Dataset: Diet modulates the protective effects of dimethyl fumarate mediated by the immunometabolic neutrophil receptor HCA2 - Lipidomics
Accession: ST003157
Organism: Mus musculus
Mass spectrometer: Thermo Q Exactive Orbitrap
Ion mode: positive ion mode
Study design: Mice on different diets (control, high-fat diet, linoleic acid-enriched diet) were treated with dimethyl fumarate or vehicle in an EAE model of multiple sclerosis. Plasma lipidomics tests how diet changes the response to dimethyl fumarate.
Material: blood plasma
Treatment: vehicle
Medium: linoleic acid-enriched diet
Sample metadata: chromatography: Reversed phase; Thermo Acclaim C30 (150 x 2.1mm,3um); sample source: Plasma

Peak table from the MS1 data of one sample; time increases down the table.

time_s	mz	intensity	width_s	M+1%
1174	577.518	1.2e7	16	48
1174	761.605	9.0e6	16	54
1174	741.748	5.2e6	13	-
1174	603.533	4.1e6	16	52
1174	782.699	3.5e6	11	-
1174	1484.243	2.3e6	13	101
1174	949.594	1.9e6	11	-
1174	369.350	1.7e6	16	-
1174	1588.292	1.4e6	16	69
1174	1622.343	1.1e6	23	-
1174	1456.272	9.2e5	8	-
1174	370.354	8.7e5	19	-
1174	810.715	7.5e5	16	-
1174	1460.224	6.4e5	19	101
1174	863.753	5.7e5	34	-
1174	256.299	4.6e5	88	-
1177	944.769	4.0e6	21	83
1177	552.507	3.1e6	8	-
1177	918.755	2.9e6	28	78
1177	775.681	2.5e6	13	-
1177	830.721	2.0e6	18	49
1177	804.707	1.6e6	34	-
1177	706.613	1.6e6	16	-
1177	1434.211	1.4e6	16	80
1177	830.607	1.3e6	16	-
1177	707.614	1.3e6	16	-
1177	1017.580	1.2e6	16	-
1177	938.780	1.1e6	21	-
1177	803.589	8.2e5	11	-
1179	1567.378	1.0e7	13	104
1179	1593.394	5.3e6	16	104
1179	792.630	3.6e6	16	-
1179	801.697	3.5e6	10	72
1179	792.645	3.2e6	10	-
1179	914.780	2.1e6	34	48
1179	865.648	2.1e6	8	-
1179	1619.411	1.8e6	10	133
1179	711.569	1.1e6	23	-
1179	1001.625	9.8e5	10	-
1179	918.807	7.3e5	40	-
